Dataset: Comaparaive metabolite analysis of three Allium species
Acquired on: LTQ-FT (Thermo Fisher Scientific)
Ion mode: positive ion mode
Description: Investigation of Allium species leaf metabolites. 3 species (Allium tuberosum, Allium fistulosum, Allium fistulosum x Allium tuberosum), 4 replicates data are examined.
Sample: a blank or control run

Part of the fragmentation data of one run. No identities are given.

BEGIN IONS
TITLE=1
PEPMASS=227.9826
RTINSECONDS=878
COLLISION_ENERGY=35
86.120 25
88.125 65
144.183 25
166.114 35
184.212 49
185.192 25
187.017 999
192.247 44
205.167 52
209.180 65
210.067 157
211.209 113
212.059 52
222.830 49
END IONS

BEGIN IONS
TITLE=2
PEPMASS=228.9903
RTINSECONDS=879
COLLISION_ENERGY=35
135.101 128
138.984 132
173.220 89
183.077 136
185.118 315
187.033 294
187.977 195
193.142 101
198.851 238
210.254 446
211.138 999
212.803 459
213.851 119
216.895 139
END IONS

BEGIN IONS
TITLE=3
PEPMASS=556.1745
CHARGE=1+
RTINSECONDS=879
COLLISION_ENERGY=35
356.110 263
357.007 391
370.970 718
372.991 999
435.243 279
465.774 217
486.260 197
512.762 222
533.992 349
535.348 198
537.887 907
539.004 344
541.328 300
541.936 370
END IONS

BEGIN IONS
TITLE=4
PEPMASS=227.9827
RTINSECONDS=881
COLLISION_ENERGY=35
88.063 74
97.068 47
116.134 60
165.117 43
181.986 53
183.115 69
186.986 999
200.023 54
204.985 102
207.988 59
209.229 100
210.149 166
211.113 59
212.089 63
END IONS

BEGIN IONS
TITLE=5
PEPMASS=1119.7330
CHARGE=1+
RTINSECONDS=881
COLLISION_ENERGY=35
709.347 282
740.719 774
973.992 999
END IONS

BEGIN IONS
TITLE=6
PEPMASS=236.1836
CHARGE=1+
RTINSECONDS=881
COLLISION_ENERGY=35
151.126 79
166.082 999
221.152 36
END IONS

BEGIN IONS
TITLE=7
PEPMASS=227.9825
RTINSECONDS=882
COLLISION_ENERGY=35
102.100 72
165.120 38
165.856 51
171.209 34
182.068 53
183.092 35
186.943 999
190.008 38
204.952 52
207.811 37
209.235 52
210.120 232
211.239 128
212.187 49
END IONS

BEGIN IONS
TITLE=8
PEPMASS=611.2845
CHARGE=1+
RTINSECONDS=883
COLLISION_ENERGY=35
194.984 130
366.218 102
368.270 82
369.263 117
397.222 409
398.241 999
399.180 155
436.251 75
437.142 162
448.201 423
449.208 914
450.171 216
578.265 284
579.219 91
END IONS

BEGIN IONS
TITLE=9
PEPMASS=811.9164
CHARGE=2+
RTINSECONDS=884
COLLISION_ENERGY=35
666.298 140
679.913 140
680.554 497
681.554 87
722.847 117
736.791 999
737.565 498
788.578 218
793.772 100
802.227 123
1066.460 96
1164.567 87
1165.533 184
1222.521 79
END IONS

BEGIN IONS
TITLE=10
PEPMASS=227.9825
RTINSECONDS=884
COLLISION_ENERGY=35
109.111 45
121.155 40
165.122 28
166.178 52
181.197 22
182.006 45
184.102 61
186.938 999
191.231 36
199.987 76
210.167 163
211.030 106
219.165 41
222.887 43
END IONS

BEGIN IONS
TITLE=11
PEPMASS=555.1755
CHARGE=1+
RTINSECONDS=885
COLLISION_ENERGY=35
355.017 124
356.091 179
370.990 358
371.958 999
426.703 103
481.539 140
508.919 271
519.698 343
526.392 117
536.194 107
537.195 334
538.472 107
542.289 123
548.199 256
END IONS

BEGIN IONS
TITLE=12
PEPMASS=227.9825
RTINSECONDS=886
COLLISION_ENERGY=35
133.842 28
166.131 31
175.058 32
182.112 35
187.002 999
195.037 54
204.850 83
209.167 74
210.182 132
211.163 49
212.212 65
213.147 30
216.882 28
218.781 96
END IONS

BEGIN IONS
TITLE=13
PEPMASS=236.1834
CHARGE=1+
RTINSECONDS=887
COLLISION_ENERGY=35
151.132 98
166.193 999
208.080 12
221.048 35
END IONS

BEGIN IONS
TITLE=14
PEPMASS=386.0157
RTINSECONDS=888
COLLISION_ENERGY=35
338.000 110
339.031 126
349.989 629
351.959 32
353.060 625
354.915 388
355.791 17
356.758 17
367.160 91
367.815 466
370.060 149
370.955 999
372.251 28
372.959 18
END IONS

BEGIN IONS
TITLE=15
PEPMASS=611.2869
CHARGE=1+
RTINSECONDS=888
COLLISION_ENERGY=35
195.063 150
236.143 64
366.231 114
369.173 121
397.212 452
398.229 943
399.233 165
436.344 80
437.197 137
448.221 433
449.242 999
450.299 196
578.202 336
579.346 95
END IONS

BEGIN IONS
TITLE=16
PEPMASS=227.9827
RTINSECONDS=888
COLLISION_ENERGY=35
116.144 62
153.001 44
164.994 30
181.945 48
184.053 84
187.044 999
191.068 64
199.231 44
200.138 30
205.028 64
208.989 117
210.110 249
211.150 77
212.044 82
END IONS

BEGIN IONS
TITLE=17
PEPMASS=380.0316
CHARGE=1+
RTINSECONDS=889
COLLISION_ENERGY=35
310.149 52
311.233 172
311.962 999
END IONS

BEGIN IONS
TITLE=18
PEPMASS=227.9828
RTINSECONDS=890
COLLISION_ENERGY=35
88.113 80
109.105 62
158.150 58
164.984 93
171.127 85
182.161 59
184.000 95
187.052 999
198.252 52
199.994 70
204.973 95
210.142 221
211.161 154
212.031 121
END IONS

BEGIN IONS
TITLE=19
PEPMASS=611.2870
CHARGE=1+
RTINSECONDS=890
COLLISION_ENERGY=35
195.113 139
196.187 63
366.285 126
369.223 98
397.246 440
398.240 948
399.257 196
436.257 66
437.196 156
448.237 449
449.229 999
450.173 163
578.291 324
579.292 96
END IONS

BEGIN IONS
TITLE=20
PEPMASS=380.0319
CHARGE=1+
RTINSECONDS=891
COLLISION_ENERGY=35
309.950 13
311.884 999
END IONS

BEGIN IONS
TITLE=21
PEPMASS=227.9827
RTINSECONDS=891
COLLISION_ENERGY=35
96.979 85
165.109 103
166.020 120
171.152 115
187.012 999
195.109 62
196.120 49
199.103 93
204.849 94
209.120 91
210.169 362
211.042 241
212.124 154
220.230 50
END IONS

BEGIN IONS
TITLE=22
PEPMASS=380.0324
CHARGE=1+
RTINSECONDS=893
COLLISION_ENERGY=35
310.052 16
311.935 999
END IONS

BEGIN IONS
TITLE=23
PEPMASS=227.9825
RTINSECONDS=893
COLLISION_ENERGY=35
144.081 37
166.205 54
172.127 31
175.181 38
187.016 999
192.130 36
193.122 52
200.102 52
205.122 100
209.001 74
210.158 150
211.268 68
212.155 73
213.922 33
END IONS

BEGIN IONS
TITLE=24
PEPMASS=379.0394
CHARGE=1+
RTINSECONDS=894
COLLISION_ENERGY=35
309.984 336
310.958 999
337.965 12
END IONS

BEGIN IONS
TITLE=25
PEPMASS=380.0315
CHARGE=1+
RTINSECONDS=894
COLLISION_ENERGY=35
311.962 999
END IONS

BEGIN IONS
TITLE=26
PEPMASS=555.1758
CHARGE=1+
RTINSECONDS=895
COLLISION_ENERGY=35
355.169 162
355.965 263
370.829 466
372.027 999
452.167 189
458.098 117
508.656 120
513.730 202
519.849 172
532.989 203
537.132 486
538.218 131
540.029 183
548.096 164
END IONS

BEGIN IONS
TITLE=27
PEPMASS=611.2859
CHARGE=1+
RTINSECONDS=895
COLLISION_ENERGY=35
195.125 142
366.246 100
368.203 64
369.246 112
397.266 464
398.275 999
399.319 180
436.245 62
437.184 159
448.245 385
449.229 951
450.250 182
578.221 298
579.349 122
END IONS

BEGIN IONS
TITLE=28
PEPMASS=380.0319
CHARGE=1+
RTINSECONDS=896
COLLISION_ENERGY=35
311.339 115
311.984 999
END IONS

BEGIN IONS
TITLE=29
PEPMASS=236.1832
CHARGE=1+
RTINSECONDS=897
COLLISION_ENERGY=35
86.110 334
151.149 75
166.152 999
221.255 28
END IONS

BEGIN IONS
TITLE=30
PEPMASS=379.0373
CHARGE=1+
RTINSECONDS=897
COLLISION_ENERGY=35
309.983 326
311.025 999
END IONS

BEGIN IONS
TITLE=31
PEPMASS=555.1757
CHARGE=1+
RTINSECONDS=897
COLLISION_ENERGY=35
355.953 200
370.896 586
371.937 999
392.827 119
407.000 97
427.179 136
508.525 238
513.834 114
519.769 350
529.134 170
536.311 129
537.366 232
542.543 159
548.428 103
END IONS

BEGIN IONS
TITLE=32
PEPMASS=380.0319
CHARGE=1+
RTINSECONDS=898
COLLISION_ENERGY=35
310.031 11
311.936 999
END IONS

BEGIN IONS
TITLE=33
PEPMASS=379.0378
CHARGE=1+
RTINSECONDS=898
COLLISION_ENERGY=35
309.943 343
310.962 999
337.905 14
END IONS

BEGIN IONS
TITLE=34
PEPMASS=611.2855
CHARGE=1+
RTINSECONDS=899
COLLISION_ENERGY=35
195.095 117
365.277 68
366.246 87
369.146 124
397.247 476
398.261 967
399.238 162
437.150 121
448.281 504
449.226 999
450.287 191
578.285 291
579.293 93
593.225 72
END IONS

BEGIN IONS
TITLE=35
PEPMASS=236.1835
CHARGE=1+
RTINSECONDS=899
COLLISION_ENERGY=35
86.120 333
122.145 11
151.109 73
166.173 999
221.118 38
END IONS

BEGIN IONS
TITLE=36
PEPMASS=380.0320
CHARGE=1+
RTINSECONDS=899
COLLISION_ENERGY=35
311.951 999
END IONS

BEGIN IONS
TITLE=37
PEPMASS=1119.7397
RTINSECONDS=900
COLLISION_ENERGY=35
1006.260 655
1089.207 528
1096.986 652
1104.596 999
END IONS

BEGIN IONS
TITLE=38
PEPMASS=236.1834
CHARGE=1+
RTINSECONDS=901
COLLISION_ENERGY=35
151.171 86
166.071 999
221.193 40
END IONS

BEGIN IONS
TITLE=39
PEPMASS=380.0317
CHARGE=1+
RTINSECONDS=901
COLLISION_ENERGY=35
310.035 22
311.894 999
END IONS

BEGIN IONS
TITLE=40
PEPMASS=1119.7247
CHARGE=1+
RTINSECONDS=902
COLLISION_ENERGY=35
953.637 262
1075.790 999
1089.737 427
END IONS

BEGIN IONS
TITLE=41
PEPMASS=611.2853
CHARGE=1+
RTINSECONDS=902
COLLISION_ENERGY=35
195.049 146
366.283 124
368.238 64
369.210 77
397.319 464
398.307 995
399.304 192
436.308 73
437.286 118
448.261 401
449.291 999
450.377 186
578.276 342
579.373 95
END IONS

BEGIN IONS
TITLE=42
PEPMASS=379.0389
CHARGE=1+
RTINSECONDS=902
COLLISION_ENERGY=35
310.047 328
311.071 999
END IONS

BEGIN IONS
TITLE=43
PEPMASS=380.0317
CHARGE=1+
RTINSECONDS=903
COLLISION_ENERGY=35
309.968 14
311.193 104
311.959 999
END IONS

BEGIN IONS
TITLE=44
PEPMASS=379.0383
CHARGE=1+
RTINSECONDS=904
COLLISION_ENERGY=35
310.013 338
310.977 999
337.860 12
END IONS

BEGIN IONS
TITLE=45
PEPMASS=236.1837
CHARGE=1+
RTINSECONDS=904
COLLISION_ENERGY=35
86.120 383
151.075 77
166.077 999
221.113 34
END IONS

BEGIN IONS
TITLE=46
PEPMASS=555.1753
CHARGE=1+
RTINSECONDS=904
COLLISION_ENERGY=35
355.260 155
356.038 168
371.052 538
372.042 999
457.995 148
508.383 88
509.002 129
530.568 114
534.500 143
536.727 178
537.391 245
538.396 92
539.758 98
542.580 277
END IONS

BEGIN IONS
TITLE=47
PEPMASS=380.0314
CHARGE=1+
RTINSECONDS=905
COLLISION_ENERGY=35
310.005 12
311.895 999
END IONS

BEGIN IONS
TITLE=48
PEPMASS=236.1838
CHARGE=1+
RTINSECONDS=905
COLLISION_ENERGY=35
151.146 88
166.106 999
221.145 48
END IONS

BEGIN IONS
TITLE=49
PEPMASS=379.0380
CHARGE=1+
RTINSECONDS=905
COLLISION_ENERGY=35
310.120 434
311.037 999
337.869 11
END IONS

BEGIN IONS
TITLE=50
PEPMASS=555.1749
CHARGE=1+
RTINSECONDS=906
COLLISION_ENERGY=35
356.082 158
370.946 544
372.017 999
408.832 102
496.393 122
497.795 110
498.910 100
508.834 140
519.624 391
531.324 221
537.143 260
538.209 255
540.015 218
548.593 199
END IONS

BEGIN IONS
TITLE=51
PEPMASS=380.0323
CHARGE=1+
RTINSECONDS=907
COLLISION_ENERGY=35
311.297 94
311.962 999
END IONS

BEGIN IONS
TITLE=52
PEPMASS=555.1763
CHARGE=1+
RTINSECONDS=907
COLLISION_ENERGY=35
351.253 131
355.087 164
356.214 397
371.273 740
372.059 999
466.908 142
508.928 212
514.063 139
520.058 163
532.120 187
536.543 431
537.244 345
543.925 232
548.591 142
END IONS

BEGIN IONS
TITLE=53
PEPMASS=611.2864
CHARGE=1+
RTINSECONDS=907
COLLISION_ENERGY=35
195.136 137
196.194 65
366.306 98
369.207 132
397.266 439
398.263 936
399.275 230
436.247 67
437.207 127
448.233 396
449.249 999
450.258 249
578.262 357
579.318 111
END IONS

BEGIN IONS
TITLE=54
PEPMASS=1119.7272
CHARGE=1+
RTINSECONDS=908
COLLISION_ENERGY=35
606.423 188
787.781 83
988.463 999
1101.833 135
END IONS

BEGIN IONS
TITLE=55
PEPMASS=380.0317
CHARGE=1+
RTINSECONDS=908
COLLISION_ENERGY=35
310.027 16
311.901 999
END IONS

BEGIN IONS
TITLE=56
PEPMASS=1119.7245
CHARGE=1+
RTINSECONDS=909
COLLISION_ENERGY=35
713.770 999
1100.134 148
END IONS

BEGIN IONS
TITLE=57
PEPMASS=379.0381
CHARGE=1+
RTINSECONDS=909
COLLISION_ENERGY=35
310.014 372
310.983 999
END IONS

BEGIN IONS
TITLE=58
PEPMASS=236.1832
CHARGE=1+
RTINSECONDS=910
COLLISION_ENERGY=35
86.110 359
87.120 198
151.138 78
166.102 999
221.215 29
END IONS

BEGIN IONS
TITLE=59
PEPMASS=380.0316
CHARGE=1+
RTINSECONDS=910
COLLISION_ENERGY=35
310.037 14
311.271 117
311.945 999
END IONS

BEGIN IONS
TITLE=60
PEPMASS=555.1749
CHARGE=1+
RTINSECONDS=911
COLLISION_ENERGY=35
356.060 133
370.969 232
371.936 999
461.677 91
474.798 57
508.768 181
509.772 56
519.689 254
520.818 101
535.819 60
537.203 175
538.265 165
539.562 121
548.219 100
END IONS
